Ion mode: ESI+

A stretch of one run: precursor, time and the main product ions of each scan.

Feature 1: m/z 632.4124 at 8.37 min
85.091	6
186.120	7
211.115	6
215.125	10
227.201	22
228.202	9
437.386	6
593.670	8
629.423	21
629.520	7
630.391	36
630.430	28
630.904	36
632.414	100

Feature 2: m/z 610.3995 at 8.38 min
99.044	3
119.091	3
184.134	3
227.200	24
409.348	5
411.372	4
412.364	4
427.358	4
553.449	3
607.451	5
608.383	65
608.458	6
608.880	24
610.399	100

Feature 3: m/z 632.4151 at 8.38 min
97.099	6
133.090	6
227.200	9
228.205	6
279.078	9
323.245	7
339.333	6
425.224	6
586.877	7
629.382	6
629.496	14
630.404	38
630.893	19
632.411	100

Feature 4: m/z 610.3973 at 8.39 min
107.075	3
221.138	3
227.199	12
228.205	3
411.363	6
591.443	3
600.522	3
607.376	5
607.922	8
608.042	4
608.383	48
608.649	3
608.882	19
610.395	100

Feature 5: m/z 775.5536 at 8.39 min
133.083	4
157.102	5
215.124	6
311.297	6
448.324	5
722.463	5
771.514	9
771.959	14
772.028	11
772.523	13
773.015	6
773.549	30
773.622	6
775.555	100

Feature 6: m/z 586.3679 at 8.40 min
125.086	7
133.102	8
171.108	6
208.138	7
227.203	25
401.183	8
427.362	8
532.330	7
583.358	8
583.389	11
583.452	8
584.385	16
584.461	7
586.371	100

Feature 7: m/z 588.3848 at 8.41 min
227.201	17
229.190	3
318.253	3
371.275	5
411.360	4
488.309	3
501.323	3
585.448	4
585.626	3
585.910	6
586.053	8
586.368	30
586.875	29
588.387	100

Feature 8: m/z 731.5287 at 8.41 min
101.059	3
283.267	3
309.284	4
311.291	3
428.288	3
439.363	3
673.436	3
727.973	3
728.484	7
728.554	5
728.989	6
729.515	39
729.947	8
731.528	100

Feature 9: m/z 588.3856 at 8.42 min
179.111	3
227.200	11
239.167	3
345.733	3
545.364	3
580.843	3
585.397	7
585.459	6
585.499	4
585.891	4
586.043	6
586.368	32
586.869	20
588.386	100

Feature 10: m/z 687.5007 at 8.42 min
92.060	2
178.122	2
258.104	2
261.135	2
281.049	2
285.010	8
311.301	3
355.071	3
359.022	3
411.359	2
429.091	3
684.479	11
685.487	30
687.501	100

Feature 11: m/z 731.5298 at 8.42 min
119.084	4
133.083	4
177.111	5
179.105	4
199.134	7
293.213	4
294.213	4
309.278	4
311.298	5
727.495	7
728.452	9
729.452	9
729.511	31
731.529	100

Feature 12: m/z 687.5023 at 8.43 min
227.196	2
284.280	2
285.010	3
309.281	3
360.029	2
361.011	3
371.096	3
372.106	4
376.200	2
684.456	3
684.941	3
685.427	8
685.482	28
687.502	100

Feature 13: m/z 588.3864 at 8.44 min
109.119	4
151.102	5
227.209	5
228.197	3
271.253	3
411.365	6
488.801	4
549.483	4
558.040	4
585.391	4
586.373	8
586.466	5
586.864	8
588.384	100

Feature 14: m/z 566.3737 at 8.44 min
111.067	3
135.112	4
197.082	4
227.202	18
239.148	4
253.153	3
311.303	3
445.757	3
531.025	3
563.038	3
563.413	3
564.358	25
564.853	12
566.372	100

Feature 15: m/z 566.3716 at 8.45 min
177.166	2
213.110	2
227.200	11
228.204	3
311.284	2
378.179	2
396.401	2
410.746	2
507.836	2
526.639	2
555.231	2
564.365	13
564.864	8
566.372	100

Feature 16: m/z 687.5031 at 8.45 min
265.106	4
283.265	4
309.278	4
311.278	3
371.105	3
374.818	3
613.461	4
684.456	5
684.501	5
684.929	6
685.431	9
685.481	23
685.923	4
687.503	100

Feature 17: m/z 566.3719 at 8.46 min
125.000	2
149.136	2
219.121	3
227.200	7
228.201	3
282.284	2
310.320	6
423.370	3
563.377	4
563.433	5
564.355	8
564.397	6
564.443	4
566.374	100

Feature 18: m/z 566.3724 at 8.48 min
89.058	4
135.084	8
137.053	3
227.202	9
282.285	5
300.319	4
313.266	4
321.290	4
323.246	3
445.230	3
550.217	4
563.363	4
564.393	5
566.372	100

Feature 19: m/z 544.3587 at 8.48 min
177.091	3
183.162	5
239.137	2
253.167	3
294.219	2
299.202	2
308.287	2
311.215	2
327.273	3
433.353	3
541.448	4
542.337	7
542.849	11
544.357	100

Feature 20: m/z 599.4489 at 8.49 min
131.083	4
149.137	4
154.063	3
233.177	3
260.247	3
396.724	3
411.375	3
484.409	2
509.381	3
561.541	3
596.458	3
597.401	3
597.452	3
599.450	100

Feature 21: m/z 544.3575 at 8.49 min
147.114	5
195.107	4
227.201	9
228.214	5
243.154	4
264.278	7
283.151	7
328.261	4
386.355	4
541.361	5
541.423	5
541.876	6
542.584	5
544.356	100

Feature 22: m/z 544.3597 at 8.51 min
177.115	5
186.118	5
247.053	4
261.145	6
283.155	5
313.182	4
342.223	5
438.245	6
496.001	5
541.302	5
541.399	4
542.368	5
542.446	5
544.361	100

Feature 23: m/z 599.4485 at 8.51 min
246.037	2
251.120	2
264.266	4
318.171	3
346.177	2
411.370	2
419.366	3
510.280	2
579.447	2
580.425	3
596.401	3
596.441	3
597.433	7
599.451	100

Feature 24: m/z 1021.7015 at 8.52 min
193.124	3
215.132	2
227.204	5
310.284	3
659.326	2
847.552	2
935.090	2
970.144	2
1017.573	2
1017.667	11
1018.673	9
1018.766	3
1019.665	6
1021.699	100

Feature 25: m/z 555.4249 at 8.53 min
96.911	3
137.106	3
171.163	4
215.150	4
244.162	3
296.233	4
305.255	3
377.216	3
552.283	3
552.500	3
552.771	4
552.873	8
553.380	3
555.427	100

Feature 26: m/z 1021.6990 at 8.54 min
309.277	5
747.301	2
752.918	2
934.573	2
936.642	2
938.587	3
945.012	2
972.945	2
1017.680	7
1018.671	4
1018.748	4
1019.111	4
1019.677	5
1021.702	100

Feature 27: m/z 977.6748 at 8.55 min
227.201	3
283.252	2
309.278	2
311.300	2
777.489	2
897.072	2
973.645	15
973.720	5
974.646	7
974.722	2
975.074	2
975.642	4
976.112	3
977.674	100

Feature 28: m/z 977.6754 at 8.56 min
227.202	3
309.280	1
337.238	1
892.060	2
973.251	2
973.644	9
974.112	2
974.646	4
975.118	2
975.639	2
975.728	2
976.055	2
976.124	3
977.673	100

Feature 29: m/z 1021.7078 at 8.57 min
170.129	3
227.205	4
640.977	4
790.525	4
822.531	3
938.124	4
1017.676	6
1017.742	5
1018.139	6
1018.667	5
1019.120	4
1019.636	4
1019.702	3
1021.704	100

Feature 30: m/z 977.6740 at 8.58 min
142.132	3
227.198	4
240.173	2
310.274	3
597.746	3
733.365	3
888.441	2
963.018	3
973.627	4
973.663	6
974.631	3
975.645	6
976.128	3
977.677	100

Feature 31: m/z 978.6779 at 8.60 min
187.111	7
309.290	9
382.287	6
740.950	10
753.452	6
839.547	6
911.577	6
974.721	9
975.611	10
975.667	7
976.130	8
976.641	8
977.109	7
978.674	100

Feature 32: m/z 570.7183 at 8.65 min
135.118	9
163.152	9
179.116	8
205.007	9
242.065	9
255.205	10
264.159	8
293.228	9
367.316	8
411.371	19
546.974	11
567.381	9
567.867	9
570.715	100

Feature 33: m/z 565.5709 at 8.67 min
81.030	11
117.093	9
281.293	14
282.280	100
283.285	40
299.303	24
310.312	53
311.313	32
311.344	12
327.334	9
361.356	9
381.243	9
528.996	10
565.564	63

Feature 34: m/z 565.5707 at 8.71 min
281.299	22
282.280	92
283.284	11
284.293	8
299.307	24
300.315	8
309.330	36
310.312	100
311.317	42
327.345	12
437.277	7
562.327	5
563.376	8
565.571	84

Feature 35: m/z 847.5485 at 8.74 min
117.090	6
131.072	6
177.109	7
233.174	6
307.253	7
309.278	6
800.505	6
843.582	14
844.494	7
844.588	35
845.078	39
845.538	13
845.594	100
846.039	14

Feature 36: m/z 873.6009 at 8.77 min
307.267	11
599.306	8
663.374	8
789.018	10
790.517	12
791.020	11
869.571	25
870.068	29
870.562	20
871.487	10
871.545	9
871.616	31
872.081	11
873.605	100

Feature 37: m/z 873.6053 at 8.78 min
117.093	6
187.132	6
217.104	8
309.277	10
790.505	9
791.023	8
869.570	37
869.647	8
870.082	21
870.573	35
871.066	6
871.606	19
872.100	7
873.602	100

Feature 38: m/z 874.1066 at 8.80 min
171.107	5
309.274	5
706.923	5
790.526	5
792.026	5
870.064	19
870.201	5
870.554	9
871.132	7
871.478	6
871.623	15
872.125	7
872.598	14
874.102	100

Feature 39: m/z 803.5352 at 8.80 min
81.071	20
283.268	18
307.261	17
309.277	20
752.495	21
799.542	16
799.632	18
800.541	30
800.613	24
801.513	59
801.566	100
801.622	20
802.027	18
803.532	99

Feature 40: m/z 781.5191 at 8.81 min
227.202	14
283.266	12
307.272	15
309.280	25
310.279	18
311.292	14
435.373	15
777.599	14
778.515	24
779.021	22
779.514	57
779.591	19
780.004	43
781.519	100

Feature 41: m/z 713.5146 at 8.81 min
81.069	6
117.960	6
199.130	10
283.263	8
310.281	7
311.292	7
437.378	7
443.823	7
483.218	8
701.382	7
710.473	15
711.101	7
711.506	16
713.517	100

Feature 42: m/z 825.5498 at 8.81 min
283.264	19
307.256	17
323.273	18
509.332	15
554.916	16
738.486	16
821.516	24
821.600	17
822.533	18
822.583	22
823.043	22
823.560	38
824.021	40
825.548	100

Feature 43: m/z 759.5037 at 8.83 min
183.102	5
208.134	5
283.251	9
307.261	19
309.280	15
532.357	5
607.449	6
756.499	7
756.613	6
757.374	6
757.429	7
757.548	100
757.988	16
759.505	42

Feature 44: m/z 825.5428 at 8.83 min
99.082	12
101.061	11
307.259	14
309.291	15
737.996	11
738.492	11
747.012	13
821.549	22
822.004	13
822.583	17
823.530	14
823.584	21
824.041	19
825.546	100

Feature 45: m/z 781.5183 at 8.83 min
283.245	13
300.060	11
307.265	24
309.280	26
349.187	12
372.103	10
750.771	12
761.531	13
777.972	11
778.524	16
778.563	14
779.547	29
780.001	41
781.511	100

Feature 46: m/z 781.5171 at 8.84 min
175.131	11
177.162	10
307.262	19
309.281	37
361.017	12
680.426	9
700.474	14
777.518	14
778.018	11
778.986	9
779.408	11
779.512	13
779.994	15
781.514	100

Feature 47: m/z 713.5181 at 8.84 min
175.148	10
245.118	9
283.270	9
307.267	10
309.282	11
328.262	9
445.244	9
532.766	9
710.801	11
711.439	17
711.499	15
711.576	9
711.971	14
713.520	100

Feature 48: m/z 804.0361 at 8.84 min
184.081	15
307.265	27
309.274	24
310.276	15
526.824	12
715.943	13
783.529	13
784.294	16
800.021	15
801.026	21
801.546	37
802.262	13
802.536	47
804.034	100

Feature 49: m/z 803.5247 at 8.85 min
215.145	18
279.231	12
307.256	14
309.234	11
309.280	22
310.275	11
796.541	10
799.526	19
800.040	19
800.532	25
801.052	17
801.513	35
801.999	20
803.534	100

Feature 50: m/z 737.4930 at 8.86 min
219.131	8
237.228	9
299.061	28
307.265	14
308.275	10
309.283	29
310.289	10
372.241	9
429.089	9
733.451	12
734.445	13
735.509	28
735.982	31
737.493	100

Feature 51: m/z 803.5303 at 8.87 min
133.087	9
307.266	18
309.282	11
313.193	6
670.972	6
724.481	6
799.521	10
799.605	6
800.029	6
800.482	9
800.543	9
801.095	6
801.537	24
803.531	100

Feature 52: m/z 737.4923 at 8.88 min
81.067	7
189.103	9
297.145	12
307.268	18
309.279	17
310.286	13
734.479	12
734.556	9
734.694	8
735.019	9
735.480	35
735.549	9
735.985	21
737.497	100

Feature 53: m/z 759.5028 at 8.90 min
175.133	7
177.124	5
217.108	6
307.264	14
308.263	6
309.279	20
323.256	15
751.499	5
756.014	10
756.976	5
757.034	6
757.534	17
757.997	11
759.504	100

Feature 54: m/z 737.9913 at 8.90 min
89.062	14
171.142	7
262.252	8
299.062	8
307.266	17
309.278	17
310.281	8
393.214	8
692.962	7
734.555	9
735.476	13
735.505	18
735.976	15
737.994	100

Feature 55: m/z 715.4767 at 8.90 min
240.169	6
307.269	23
309.285	7
323.094	7
384.754	7
513.382	7
537.271	6
575.398	6
712.427	12
712.534	13
713.464	32
713.505	16
713.972	32
715.477	100

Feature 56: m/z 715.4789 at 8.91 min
89.059	10
133.084	10
173.128	8
265.202	7
283.262	15
307.273	17
308.261	7
309.278	26
711.938	7
712.454	8
713.457	11
713.512	15
713.958	17
715.480	100

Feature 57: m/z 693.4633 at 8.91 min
279.242	7
283.262	7
284.263	17
307.262	14
307.317	9
309.278	21
549.475	7
603.241	8
689.649	8
690.450	9
691.438	18
691.508	16
691.956	17
693.466	100

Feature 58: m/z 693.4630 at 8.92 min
151.114	6
245.231	7
283.267	8
307.260	14
308.262	7
309.281	15
323.266	7
522.375	7
549.822	6
690.462	9
691.462	23
691.554	11
691.945	9
693.466	100

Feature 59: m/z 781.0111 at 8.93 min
124.048	13
171.138	13
309.277	31
323.257	29
351.006	14
562.864	15
569.383	17
777.482	14
777.541	32
777.899	23
778.515	18
778.986	19
779.502	32
781.011	100

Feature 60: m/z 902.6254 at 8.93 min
309.281	15
676.474	9
737.491	8
817.052	8
825.039	8
898.619	10
899.034	8
899.077	13
899.583	10
899.625	10
899.901	11
900.549	9
901.084	14
902.619	100

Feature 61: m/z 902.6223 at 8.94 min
216.153	8
307.263	12
311.287	9
817.048	12
825.042	10
825.534	12
861.864	11
897.580	10
898.572	11
899.078	10
899.584	9
899.638	16
900.633	21
902.619	100

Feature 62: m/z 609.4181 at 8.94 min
123.034	8
177.053	9
209.143	11
284.813	9
321.667	8
327.141	9
438.087	12
444.027	10
604.476	9
607.259	9
607.395	24
607.458	18
607.546	10
609.412	100

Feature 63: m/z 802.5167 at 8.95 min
149.094	17
309.279	43
715.991	24
716.481	22
760.128	14
798.556	18
798.608	15
799.032	17
799.136	14
799.511	24
799.631	17
800.041	37
800.537	15
802.525	100

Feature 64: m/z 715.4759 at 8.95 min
267.119	5
276.149	5
307.266	18
309.275	19
311.301	6
341.153	6
399.277	4
610.413	6
645.457	5
712.555	8
712.978	5
713.483	10
713.541	14
715.479	100

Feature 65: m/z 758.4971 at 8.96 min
265.255	14
283.260	9
307.264	18
309.275	27
310.290	11
311.299	16
323.260	11
327.180	10
392.301	10
680.465	14
692.995	12
755.498	10
756.013	11
758.500	100

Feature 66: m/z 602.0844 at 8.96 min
81.032	9
96.090	10
185.115	9
317.180	8
387.246	9
411.363	100
412.367	31
414.381	8
435.239	11
495.328	11
599.412	10
599.718	20
599.919	10
600.061	12

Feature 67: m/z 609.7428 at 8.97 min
162.905	8
173.049	10
175.113	8
179.073	8
215.143	12
217.111	8
233.175	13
274.190	11
295.154	9
605.546	12
607.379	14
607.402	16
607.486	12
609.748	100

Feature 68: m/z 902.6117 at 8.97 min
199.121	4
309.274	7
348.040	4
387.228	4
731.939	4
884.560	6
898.584	5
899.608	4
900.053	4
900.099	7
900.433	4
900.582	5
901.068	5
902.624	100

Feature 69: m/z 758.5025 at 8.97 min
117.095	18
175.132	28
309.136	14
309.279	48
310.284	15
407.270	11
509.378	12
619.507	11
671.451	12
754.626	13
755.474	17
755.582	16
756.506	21
758.496	100

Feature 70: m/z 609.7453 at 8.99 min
162.909	11
203.176	12
300.108	11
329.311	10
344.906	12
389.244	10
433.344	10
436.947	12
516.186	13
556.611	12
593.401	12
607.304	15
607.402	29
609.742	100

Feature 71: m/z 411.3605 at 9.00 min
95.088	8
148.115	10
152.061	8
171.108	9
199.147	7
240.900	8
257.223	7
259.225	7
343.175	7
391.105	8
409.065	8
409.132	7
409.340	13
411.365	100

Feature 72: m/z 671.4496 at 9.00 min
153.053	14
186.121	12
205.190	12
307.266	52
421.209	12
507.260	13
577.565	12
600.319	12
626.125	14
657.463	16
668.482	32
669.327	13
669.434	12
671.459	100

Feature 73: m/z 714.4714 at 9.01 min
121.104	9
239.187	7
309.283	15
310.267	9
324.254	7
411.364	6
472.279	8
554.382	6
571.026	7
698.511	7
711.571	8
711.970	7
712.494	12
714.475	100

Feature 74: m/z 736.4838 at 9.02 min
81.074	17
95.087	16
179.069	19
215.087	14
266.146	15
280.244	15
307.264	17
323.254	16
347.295	18
441.324	16
733.435	18
734.001	16
734.510	32
736.491	100

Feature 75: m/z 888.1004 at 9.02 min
117.091	29
175.135	25
244.166	24
309.281	20
802.523	45
803.024	22
809.513	19
853.512	22
864.601	19
885.626	39
886.027	20
886.076	24
886.564	28
888.107	100

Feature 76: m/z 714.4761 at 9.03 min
123.118	8
161.126	8
183.176	7
232.845	6
292.310	7
307.259	10
309.283	10
323.264	13
620.504	6
710.575	6
710.977	9
711.358	8
712.504	17
714.476	100

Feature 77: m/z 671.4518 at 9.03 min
154.130	16
169.032	13
175.134	18
219.183	13
309.275	15
310.283	16
326.172	15
471.264	14
485.376	15
500.379	13
668.126	16
668.449	20
669.532	25
671.446	100

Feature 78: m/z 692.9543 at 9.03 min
135.079	15
190.899	31
263.234	19
309.280	51
323.262	15
325.278	18
337.239	15
337.356	16
403.269	15
638.657	16
656.688	15
690.444	25
690.582	18
692.956	100

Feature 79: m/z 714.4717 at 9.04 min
137.106	15
283.265	14
323.256	23
331.228	12
345.188	19
359.278	12
416.271	12
641.438	12
711.479	17
711.895	13
712.425	13
712.496	21
712.767	12
714.467	100

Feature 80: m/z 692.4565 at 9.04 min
95.091	14
115.086	9
179.103	9
237.119	10
243.214	9
282.127	12
309.280	25
414.287	9
563.378	9
657.444	9
689.456	10
689.965	13
690.493	11
692.460	100

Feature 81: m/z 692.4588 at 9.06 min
132.990	12
173.073	15
175.143	17
190.899	20
234.202	14
283.263	20
307.264	35
309.281	21
425.347	15
689.513	18
689.941	13
689.976	26
690.389	14
692.455	100

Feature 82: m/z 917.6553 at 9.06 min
284.272	14
309.283	13
310.847	12
341.228	13
510.298	12
730.854	13
831.558	13
856.047	12
858.199	15
914.086	15
914.568	15
914.613	17
915.614	32
917.651	100

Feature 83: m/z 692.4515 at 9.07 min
175.149	12
178.117	9
258.891	11
309.277	19
310.284	10
323.263	10
325.306	10
358.806	16
394.794	9
511.269	11
547.862	10
689.541	10
690.475	29
692.458	100

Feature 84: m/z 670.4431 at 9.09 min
88.075	17
109.098	17
136.083	19
228.113	25
243.192	17
246.231	18
309.278	43
318.143	19
384.399	18
446.324	17
667.420	30
667.471	19
667.555	25
670.440	100

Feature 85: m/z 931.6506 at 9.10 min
234.193	10
255.118	12
311.293	15
548.301	16
759.908	10
816.049	13
835.545	11
847.050	13
895.943	12
927.574	16
929.626	12
929.675	14
929.708	14
931.646	100

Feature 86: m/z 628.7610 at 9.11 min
101.099	12
157.102	11
190.905	32
200.014	11
244.162	11
263.104	12
283.283	13
309.281	13
381.189	15
430.342	12
511.305	11
625.421	15
626.917	19
628.759	100

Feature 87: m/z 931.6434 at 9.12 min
138.128	10
271.160	11
309.283	11
360.987	10
840.479	10
844.051	19
852.578	16
856.068	15
883.546	10
927.570	10
929.179	10
929.641	12
929.680	12
931.648	100

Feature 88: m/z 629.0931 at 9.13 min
169.198	10
190.902	11
233.171	11
291.143	10
346.238	10
408.256	10
438.793	10
491.092	10
625.429	10
626.414	19
626.892	15
627.214	11
627.422	42
629.092	100

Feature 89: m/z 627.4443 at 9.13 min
173.026	7
180.978	11
193.148	7
247.931	19
267.923	7
305.202	11
305.865	7
396.372	9
623.025	15
623.833	8
624.034	100
624.559	12
625.035	17
625.615	8

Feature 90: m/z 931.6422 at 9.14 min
116.079	11
309.276	21
763.118	9
847.485	8
848.543	14
849.070	12
927.074	9
927.602	15
928.613	8
929.087	10
929.603	28
929.673	23
930.132	8
931.653	100

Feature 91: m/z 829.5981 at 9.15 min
173.135	9
311.296	13
326.283	11
407.295	9
770.540	9
789.159	10
818.058	10
825.532	21
825.795	11
826.060	13
826.553	43
827.564	24
827.871	10
829.598	100
